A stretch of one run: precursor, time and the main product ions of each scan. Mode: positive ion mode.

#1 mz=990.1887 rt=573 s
MZ, RelativeIntensity
117.090, 11
175.133, 21
389.298, 11
485.870, 10
506.336, 10
563.384, 12
564.380, 9
679.461, 13
737.502, 16
795.537, 24
822.603, 9
851.565, 9
853.568, 12
987.201, 40
987.704, 24
988.205, 10
988.679, 150
990.187, 999

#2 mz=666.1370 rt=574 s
MZ, RelativeIntensity
99.080, 673
108.085, 999
117.093, 547
175.133, 923
215.147, 966
233.176, 511
267.177, 560
273.184, 508
389.252, 696
447.297, 814
496.323, 501
505.333, 712
563.370, 663
621.421, 458
622.425, 455
662.782, 501
663.118, 626
663.455, 617

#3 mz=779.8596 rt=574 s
MZ, RelativeIntensity
99.080, 67
101.099, 41
115.078, 35
117.091, 69
119.083, 38
175.130, 59
351.240, 46
690.450, 36
701.180, 40
760.517, 65
775.856, 93
776.197, 48
776.549, 53
777.046, 40
777.525, 41
777.879, 38
778.214, 39
779.857, 999

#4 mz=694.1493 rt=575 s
MZ, RelativeIntensity
81.032, 210
99.079, 334
101.094, 206
108.086, 305
115.075, 226
117.091, 629
157.121, 297
175.132, 392
215.144, 257
233.174, 268
267.175, 231
286.859, 223
301.200, 252
389.250, 286
667.791, 257
691.467, 586
691.795, 999
692.132, 761

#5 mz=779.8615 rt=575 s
MZ, RelativeIntensity
115.078, 35
117.090, 34
137.105, 28
175.132, 45
233.174, 43
325.872, 30
389.231, 26
555.363, 27
584.360, 31
702.152, 28
726.149, 29
760.494, 29
776.238, 41
776.531, 50
777.534, 50
777.870, 60
778.207, 85
779.861, 999

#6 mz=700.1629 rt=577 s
MZ, RelativeIntensity
99.078, 249
108.087, 184
115.074, 228
117.091, 616
175.133, 238
195.146, 168
233.176, 367
447.294, 249
505.340, 188
563.369, 221
679.465, 179
696.464, 188
696.805, 999
697.136, 635
697.471, 637
697.996, 212
698.501, 171
700.160, 299

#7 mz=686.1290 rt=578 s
MZ, RelativeIntensity
99.082, 63
108.085, 62
115.073, 56
117.089, 169
137.106, 49
157.122, 38
175.132, 64
215.149, 55
447.296, 46
667.794, 45
668.130, 42
682.127, 79
682.466, 999
682.799, 784
683.132, 354
683.462, 150
683.802, 57
686.130, 333

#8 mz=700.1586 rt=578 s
MZ, RelativeIntensity
99.081, 371
108.086, 327
115.074, 264
117.091, 534
157.123, 232
175.132, 421
233.173, 463
375.240, 222
389.247, 249
447.299, 235
505.334, 262
563.374, 209
696.804, 438
697.137, 882
697.240, 237
697.478, 999
697.817, 377
697.999, 381

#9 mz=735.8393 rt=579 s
MZ, RelativeIntensity
81.032, 105
117.088, 247
157.123, 93
331.210, 89
467.321, 93
563.369, 89
569.381, 184
682.124, 279
682.464, 277
716.488, 193
716.821, 131
731.833, 588
732.167, 526
732.509, 393
732.839, 173
733.499, 144
733.860, 148
735.837, 999

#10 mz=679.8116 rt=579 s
MZ, RelativeIntensity
108.083, 162
117.090, 543
166.127, 192
175.133, 376
186.123, 182
233.172, 200
286.859, 174
389.245, 177
438.285, 299
445.279, 170
447.295, 301
467.314, 344
505.338, 174
563.385, 209
676.780, 632
677.120, 677
677.451, 999
677.793, 190

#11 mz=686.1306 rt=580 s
MZ, RelativeIntensity
99.080, 184
108.086, 141
117.090, 187
137.105, 159
175.133, 159
195.806, 162
233.173, 108
244.163, 101
427.299, 86
505.338, 96
667.459, 126
667.785, 106
682.128, 146
682.463, 999
682.797, 782
683.131, 334
683.469, 147
686.127, 935

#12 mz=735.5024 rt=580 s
MZ, RelativeIntensity
99.082, 90
115.074, 97
117.090, 150
133.085, 91
175.132, 161
497.328, 94
569.379, 111
621.412, 120
716.481, 244
716.820, 120
731.158, 94
731.497, 748
731.830, 901
732.025, 94
732.164, 777
732.489, 116
733.512, 101
735.496, 999
